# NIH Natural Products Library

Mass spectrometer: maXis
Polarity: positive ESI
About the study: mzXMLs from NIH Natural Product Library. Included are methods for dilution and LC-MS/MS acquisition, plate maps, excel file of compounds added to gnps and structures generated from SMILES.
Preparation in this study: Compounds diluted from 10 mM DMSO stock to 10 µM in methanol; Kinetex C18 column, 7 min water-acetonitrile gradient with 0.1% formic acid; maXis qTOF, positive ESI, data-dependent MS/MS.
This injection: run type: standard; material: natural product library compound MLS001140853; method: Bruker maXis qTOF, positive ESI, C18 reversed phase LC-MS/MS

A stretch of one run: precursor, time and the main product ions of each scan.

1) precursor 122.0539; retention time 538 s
mass=101.031;height=14 / mass=106.064;height=83 / mass=107.072;height=100 / mass=108.071;height=23 / mass=108.141;height=8 / mass=120.080;height=23.

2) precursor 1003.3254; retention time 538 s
mass=303.124;height=55 / mass=313.102;height=52 / mass=331.112;height=52 / mass=335.120;height=73 / mass=377.120;height=66 / mass=395.129;height=65 / mass=416.173;height=58 / mass=779.495;height=53 / mass=1000.686;height=100 / mass=1001.709;height=57.

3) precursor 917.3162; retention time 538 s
mass=158.962;height=63 / mass=216.918;height=100 / mass=261.109;height=59 / mass=362.922;height=73 / mass=469.326;height=63 / mass=694.401;height=56 / mass=745.478;height=58 / mass=746.454;height=54 / mass=914.671;height=73 / mass=915.604;height=76.

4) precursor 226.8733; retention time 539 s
mass=143.111;height=35 / mass=169.074;height=100 / mass=183.094;height=88 / mass=184.085;height=38 / mass=185.045;height=39 / mass=194.095;height=34 / mass=198.125;height=33 / mass=210.108;height=29 / mass=212.128;height=37 / mass=225.141;height=31.

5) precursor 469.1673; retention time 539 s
mass=116.054;height=33 / mass=122.093;height=30 / mass=172.113;height=100 / mass=201.938;height=34 / mass=279.893;height=28 / mass=286.034;height=30 / mass=300.992;height=30 / mass=301.226;height=33 / mass=329.171;height=35 / mass=466.535;height=29.

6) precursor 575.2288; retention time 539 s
mass=144.087;height=63 / mass=170.189;height=49 / mass=215.128;height=49 / mass=216.922;height=47 / mass=222.949;height=51 / mass=237.000;height=46 / mass=240.966;height=50 / mass=290.097;height=46 / mass=371.155;height=61 / mass=463.302;height=100.

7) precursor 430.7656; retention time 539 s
mass=150.029;height=24 / mass=158.966;height=26 / mass=184.880;height=23 / mass=202.048;height=22 / mass=227.069;height=21 / mass=300.281;height=27 / mass=309.276;height=22 / mass=311.290;height=100 / mass=313.294;height=33 / mass=356.671;height=21.

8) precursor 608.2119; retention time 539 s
mass=282.289;height=54 / mass=301.021;height=50 / mass=310.300;height=50 / mass=316.058;height=52 / mass=317.057;height=86 / mass=335.062;height=94 / mass=336.079;height=55 / mass=565.265;height=100 / mass=566.277;height=61 / mass=606.399;height=65.

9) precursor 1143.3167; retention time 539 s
mass=128.152;height=52 / mass=158.962;height=80 / mass=226.949;height=100 / mass=270.983;height=55 / mass=327.897;height=55 / mass=337.199;height=51 / mass=388.854;height=53 / mass=702.882;height=49 / mass=866.524;height=52 / mass=1141.812;height=49.

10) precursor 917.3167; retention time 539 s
mass=362.922;height=73 / mass=469.336;height=57 / mass=584.878;height=53 / mass=633.365;height=77 / mass=637.335;height=54 / mass=745.485;height=56 / mass=914.635;height=59 / mass=914.685;height=62 / mass=915.593;height=100 / mass=915.650;height=58.

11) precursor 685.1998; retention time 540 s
mass=100.117;height=50 / mass=129.991;height=47 / mass=134.994;height=49 / mass=158.961;height=100 / mass=226.953;height=72 / mass=311.295;height=62 / mass=430.918;height=49 / mass=437.808;height=49 / mass=496.290;height=48 / mass=683.435;height=66.

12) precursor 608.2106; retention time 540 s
mass=273.075;height=36 / mass=299.022;height=43 / mass=315.059;height=78 / mass=316.058;height=37 / mass=317.053;height=76 / mass=333.068;height=65 / mass=334.072;height=42 / mass=335.065;height=96 / mass=564.280;height=38 / mass=565.266;height=100.

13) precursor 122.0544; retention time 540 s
mass=105.877;height=11 / mass=106.067;height=73 / mass=107.073;height=100 / mass=120.086;height=60.

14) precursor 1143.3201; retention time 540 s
mass=158.961;height=52 / mass=201.085;height=26 / mass=219.174;height=45 / mass=220.171;height=26 / mass=226.951;height=100 / mass=409.951;height=34 / mass=424.210;height=33 / mass=430.918;height=40 / mass=478.221;height=27 / mass=907.115;height=28.

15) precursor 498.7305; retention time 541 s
mass=128.904;height=63 / mass=158.965;height=100 / mass=159.972;height=54 / mass=226.954;height=60 / mass=228.975;height=49 / mass=250.959;height=56 / mass=291.113;height=44 / mass=315.161;height=54 / mass=385.925;height=74 / mass=453.331;height=56.

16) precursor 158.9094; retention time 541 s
mass=105.031;height=75 / mass=129.040;height=100 / mass=131.064;height=64 / mass=143.949;height=75 / mass=145.078;height=47 / mass=146.090;height=59.

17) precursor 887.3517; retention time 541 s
mass=226.953;height=100 / mass=396.883;height=22 / mass=533.271;height=26 / mass=557.446;height=22 / mass=686.190;height=22 / mass=712.477;height=35 / mass=884.610;height=26 / mass=884.670;height=31 / mass=885.626;height=24 / mass=885.655;height=38.

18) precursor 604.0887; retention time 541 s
mass=297.102;height=23 / mass=299.025;height=27 / mass=315.059;height=100 / mass=317.053;height=44 / mass=333.066;height=85 / mass=334.063;height=20 / mass=335.064;height=43 / mass=563.269;height=96 / mass=564.270;height=24 / mass=565.264;height=56.

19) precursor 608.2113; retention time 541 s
mass=301.023;height=32 / mass=315.050;height=40 / mass=316.055;height=32 / mass=317.053;height=39 / mass=333.069;height=39 / mass=335.063;height=100 / mass=564.270;height=22 / mass=565.270;height=48 / mass=566.276;height=24 / mass=605.428;height=33.

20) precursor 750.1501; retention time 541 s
mass=387.210;height=6 / mass=653.321;height=9 / mass=693.351;height=22 / mass=694.343;height=9 / mass=695.349;height=6 / mass=709.380;height=100 / mass=710.384;height=54 / mass=711.379;height=57 / mass=712.377;height=28 / mass=713.383;height=6.

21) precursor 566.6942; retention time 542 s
mass=140.960;height=13 / mass=158.961;height=89 / mass=207.887;height=15 / mass=226.950;height=100 / mass=310.314;height=14 / mass=312.330;height=13 / mass=523.218;height=13 / mass=563.362;height=28 / mass=563.393;height=20 / mass=564.373;height=32.

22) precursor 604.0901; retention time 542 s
mass=299.025;height=46 / mass=301.028;height=41 / mass=315.054;height=98 / mass=317.052;height=58 / mass=333.067;height=90 / mass=335.067;height=42 / mass=547.249;height=24 / mass=563.272;height=100 / mass=564.272;height=37 / mass=565.268;height=69.

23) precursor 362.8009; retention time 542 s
mass=112.085;height=30 / mass=158.961;height=100 / mass=200.093;height=23 / mass=206.060;height=40 / mass=226.947;height=36 / mass=264.023;height=22 / mass=276.088;height=26 / mass=303.151;height=24 / mass=347.159;height=34 / mass=349.142;height=37.

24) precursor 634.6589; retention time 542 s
mass=158.964;height=80 / mass=226.950;height=100 / mass=227.948;height=38 / mass=265.117;height=24 / mass=283.291;height=21 / mass=310.304;height=24 / mass=485.276;height=19 / mass=521.306;height=25 / mass=530.395;height=21 / mass=614.384;height=19.

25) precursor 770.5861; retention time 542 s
mass=122.102;height=8 / mass=158.963;height=48 / mass=226.951;height=100 / mass=243.088;height=9 / mass=335.216;height=10 / mass=362.929;height=23 / mass=430.909;height=12 / mass=439.851;height=10 / mass=704.537;height=8 / mass=727.496;height=8.

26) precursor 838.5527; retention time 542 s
mass=158.964;height=36 / mass=173.074;height=13 / mass=226.951;height=100 / mass=227.947;height=15 / mass=228.959;height=14 / mass=293.853;height=12 / mass=294.944;height=29 / mass=362.926;height=34 / mass=430.908;height=21 / mass=644.886;height=11.

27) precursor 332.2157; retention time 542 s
mass=104.062;height=31 / mass=119.083;height=31 / mass=129.987;height=33 / mass=134.096;height=24 / mass=240.268;height=100 / mass=241.276;height=26 / mass=274.141;height=45 / mass=300.147;height=23 / mass=303.175;height=24 / mass=330.208;height=26.

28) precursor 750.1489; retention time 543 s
mass=487.182;height=6 / mass=631.422;height=4 / mass=693.343;height=20 / mass=694.347;height=12 / mass=695.350;height=9 / mass=709.377;height=100 / mass=710.381;height=30 / mass=711.378;height=40 / mass=712.381;height=14 / mass=713.386;height=4.

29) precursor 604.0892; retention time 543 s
mass=226.952;height=22 / mass=299.028;height=32 / mass=301.018;height=37 / mass=315.054;height=100 / mass=317.051;height=57 / mass=333.066;height=83 / mass=334.070;height=33 / mass=563.268;height=90 / mass=564.270;height=36 / mass=565.268;height=44.

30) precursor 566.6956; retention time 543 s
mass=158.964;height=53 / mass=226.950;height=100 / mass=227.956;height=15 / mass=282.269;height=24 / mass=299.158;height=17 / mass=311.300;height=16 / mass=397.272;height=16 / mass=542.379;height=15 / mass=563.369;height=28 / mass=564.379;height=46.

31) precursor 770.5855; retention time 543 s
mass=158.962;height=89 / mass=198.023;height=17 / mass=226.951;height=100 / mass=227.953;height=19 / mass=280.917;height=16 / mass=362.926;height=25 / mass=430.915;height=23 / mass=438.049;height=15 / mass=472.242;height=17 / mass=745.145;height=16.

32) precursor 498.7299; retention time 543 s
mass=158.962;height=100 / mass=158.983;height=32 / mass=208.079;height=32 / mass=226.949;height=64 / mass=227.958;height=42 / mass=230.940;height=27 / mass=253.722;height=25 / mass=373.153;height=25 / mass=441.267;height=22 / mass=495.297;height=30.

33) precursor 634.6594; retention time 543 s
mass=158.962;height=42 / mass=226.948;height=100 / mass=227.958;height=14 / mass=227.979;height=8 / mass=253.104;height=9 / mass=281.188;height=10 / mass=315.044;height=9 / mass=474.316;height=11 / mass=522.322;height=9 / mass=530.339;height=8.

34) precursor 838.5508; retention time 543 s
mass=154.054;height=14 / mass=155.026;height=12 / mass=158.962;height=42 / mass=175.123;height=20 / mass=226.951;height=100 / mass=265.963;height=18 / mass=294.940;height=20 / mass=362.926;height=47 / mass=430.905;height=20 / mass=468.490;height=12.

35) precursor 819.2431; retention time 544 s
mass=213.095;height=50 / mass=226.951;height=100 / mass=259.096;height=50 / mass=305.100;height=68 / mass=306.103;height=45 / mass=323.104;height=59 / mass=475.232;height=68 / mass=648.381;height=53 / mass=756.533;height=77 / mass=817.567;height=76.

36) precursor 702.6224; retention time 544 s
mass=122.045;height=28 / mass=158.896;height=35 / mass=188.065;height=8 / mass=216.823;height=8 / mass=226.852;height=100 / mass=294.814;height=14 / mass=341.407;height=9 / mass=362.768;height=9 / mass=480.117;height=8 / mass=564.900;height=9.

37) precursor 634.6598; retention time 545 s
mass=128.899;height=12 / mass=158.896;height=91 / mass=226.855;height=100 / mass=243.836;height=12 / mass=418.063;height=17 / mass=521.078;height=27 / mass=521.146;height=12 / mass=598.107;height=12 / mass=598.167;height=13 / mass=633.158;height=39.

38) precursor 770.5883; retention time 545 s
mass=108.038;height=12 / mass=158.896;height=49 / mass=226.853;height=100 / mass=243.836;height=9 / mass=294.813;height=12 / mass=362.770;height=15 / mass=413.086;height=11 / mass=430.736;height=19 / mass=565.885;height=9 / mass=767.188;height=10.

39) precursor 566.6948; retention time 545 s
mass=158.895;height=75 / mass=158.924;height=14 / mass=191.062;height=12 / mass=226.853;height=100 / mass=227.840;height=11 / mass=281.055;height=10 / mass=425.086;height=12 / mass=436.789;height=13 / mass=563.141;height=31 / mass=564.141;height=27.

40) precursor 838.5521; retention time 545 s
mass=158.897;height=26 / mass=225.011;height=6 / mass=226.128;height=8 / mass=226.853;height=100 / mass=294.813;height=7 / mass=362.769;height=23 / mass=430.725;height=15 / mass=498.169;height=7 / mass=564.893;height=7 / mass=793.128;height=8.

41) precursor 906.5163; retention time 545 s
mass=112.067;height=10 / mass=158.896;height=26 / mass=226.853;height=100 / mass=294.805;height=11 / mass=305.045;height=9 / mass=362.769;height=28 / mass=430.735;height=16 / mass=431.732;height=12 / mass=498.683;height=16 / mass=903.200;height=9.

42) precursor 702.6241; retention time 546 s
mass=123.888;height=8 / mass=133.119;height=8 / mass=158.896;height=43 / mass=226.852;height=100 / mass=279.722;height=8 / mass=345.030;height=8 / mass=362.765;height=8 / mass=589.140;height=10 / mass=591.152;height=10 / mass=699.229;height=9.

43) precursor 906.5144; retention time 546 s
mass=158.895;height=30 / mass=226.853;height=100 / mass=227.856;height=10 / mass=228.853;height=12 / mass=294.808;height=10 / mass=313.034;height=9 / mass=362.770;height=27 / mass=430.726;height=27 / mass=648.542;height=9 / mass=845.221;height=9.

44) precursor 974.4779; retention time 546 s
mass=158.892;height=30 / mass=226.854;height=100 / mass=227.854;height=16 / mass=265.849;height=13 / mass=287.038;height=11 / mass=362.771;height=25 / mass=430.729;height=54 / mass=434.691;height=11 / mass=468.437;height=15 / mass=566.650;height=12.

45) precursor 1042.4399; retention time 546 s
mass=192.876;height=18 / mass=226.852;height=100 / mass=362.769;height=50 / mass=363.774;height=18 / mass=386.032;height=13 / mass=430.728;height=42 / mass=498.689;height=24 / mass=499.702;height=12 / mass=561.085;height=14 / mass=566.651;height=24.

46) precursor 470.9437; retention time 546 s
mass=116.003;height=63 / mass=129.930;height=39 / mass=164.026;height=19 / mass=172.041;height=100 / mass=173.033;height=19 / mass=174.035;height=20 / mass=431.031;height=18 / mass=469.079;height=19 / mass=469.127;height=18 / mass=469.188;height=20.

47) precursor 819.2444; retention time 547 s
mass=153.996;height=57 / mass=231.002;height=54 / mass=242.992;height=75 / mass=258.984;height=86 / mass=276.987;height=88 / mass=322.965;height=100 / mass=323.976;height=56 / mass=816.237;height=57 / mass=817.207;height=62 / mass=817.246;height=95.

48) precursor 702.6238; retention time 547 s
mass=158.962;height=78 / mass=226.949;height=100 / mass=227.954;height=17 / mass=262.169;height=13 / mass=289.837;height=11 / mass=362.922;height=12 / mass=373.171;height=12 / mass=375.179;height=13 / mass=560.342;height=10 / mass=589.382;height=15.

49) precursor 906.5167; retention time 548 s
mass=158.962;height=26 / mass=159.965;height=10 / mass=226.949;height=100 / mass=227.960;height=9 / mass=294.935;height=12 / mass=309.121;height=12 / mass=362.921;height=30 / mass=362.955;height=11 / mass=430.909;height=13 / mass=566.886;height=11.

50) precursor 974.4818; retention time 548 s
mass=158.963;height=36 / mass=175.949;height=11 / mass=226.950;height=100 / mass=227.947;height=11 / mass=242.926;height=13 / mass=294.938;height=14 / mass=352.107;height=11 / mass=362.923;height=50 / mass=430.912;height=47 / mass=498.881;height=13.

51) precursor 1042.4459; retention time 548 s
mass=158.960;height=20 / mass=226.950;height=100 / mass=294.939;height=30 / mass=362.929;height=32 / mass=430.911;height=55 / mass=498.904;height=31 / mass=522.434;height=17 / mass=566.891;height=18 / mass=685.452;height=17 / mass=702.847;height=20.

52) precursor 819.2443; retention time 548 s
mass=213.090;height=83 / mass=226.946;height=88 / mass=231.090;height=84 / mass=242.921;height=77 / mass=259.089;height=71 / mass=287.087;height=86 / mass=305.095;height=100 / mass=323.116;height=68 / mass=707.476;height=77 / mass=816.554;height=66.

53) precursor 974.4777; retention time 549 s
mass=158.961;height=35 / mass=226.950;height=100 / mass=294.936;height=16 / mass=347.229;height=14 / mass=362.924;height=24 / mass=420.899;height=15 / mass=430.911;height=34 / mass=463.348;height=16 / mass=498.897;height=23 / mass=537.388;height=21.

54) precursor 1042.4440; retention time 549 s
mass=158.958;height=16 / mass=226.949;height=100 / mass=227.954;height=18 / mass=343.375;height=20 / mass=362.926;height=46 / mass=430.908;height=70 / mass=498.895;height=23 / mass=532.932;height=19 / mass=566.890;height=25 / mass=685.419;height=20.

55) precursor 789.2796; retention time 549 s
mass=187.076;height=52 / mass=226.951;height=90 / mass=242.925;height=85 / mass=261.076;height=52 / mass=279.083;height=100 / mass=294.928;height=58 / mass=679.424;height=53 / mass=709.366;height=52 / mass=729.530;height=65 / mass=787.505;height=52.

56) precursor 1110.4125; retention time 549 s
mass=158.959;height=39 / mass=174.887;height=17 / mass=226.950;height=100 / mass=265.967;height=19 / mass=352.904;height=21 / mass=362.923;height=34 / mass=430.909;height=32 / mass=502.820;height=18 / mass=535.375;height=18 / mass=566.888;height=21.

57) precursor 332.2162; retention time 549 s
mass=114.121;height=61 / mass=144.077;height=60 / mass=168.855;height=48 / mass=240.267;height=100 / mass=275.123;height=28 / mass=330.219;height=49.

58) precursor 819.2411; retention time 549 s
mass=142.156;height=49 / mass=213.090;height=67 / mass=214.083;height=48 / mass=277.103;height=100 / mass=282.086;height=51 / mass=306.894;height=50 / mass=323.107;height=96 / mass=422.264;height=59 / mass=486.833;height=49 / mass=816.551;height=49.

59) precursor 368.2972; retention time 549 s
mass=133.125;height=22 / mass=158.969;height=100 / mass=177.166;height=87 / mass=195.090;height=71 / mass=282.268;height=80 / mass=284.300;height=67 / mass=309.294;height=60 / mass=312.745;height=11 / mass=324.317;height=100 / mass=324.927;height=60.

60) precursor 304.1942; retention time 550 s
mass=172.100;height=29 / mass=212.234;height=100 / mass=213.244;height=26 / mass=215.132;height=30 / mass=260.140;height=7 / mass=264.162;height=28 / mass=275.120;height=21 / mass=275.148;height=23 / mass=289.133;height=23.
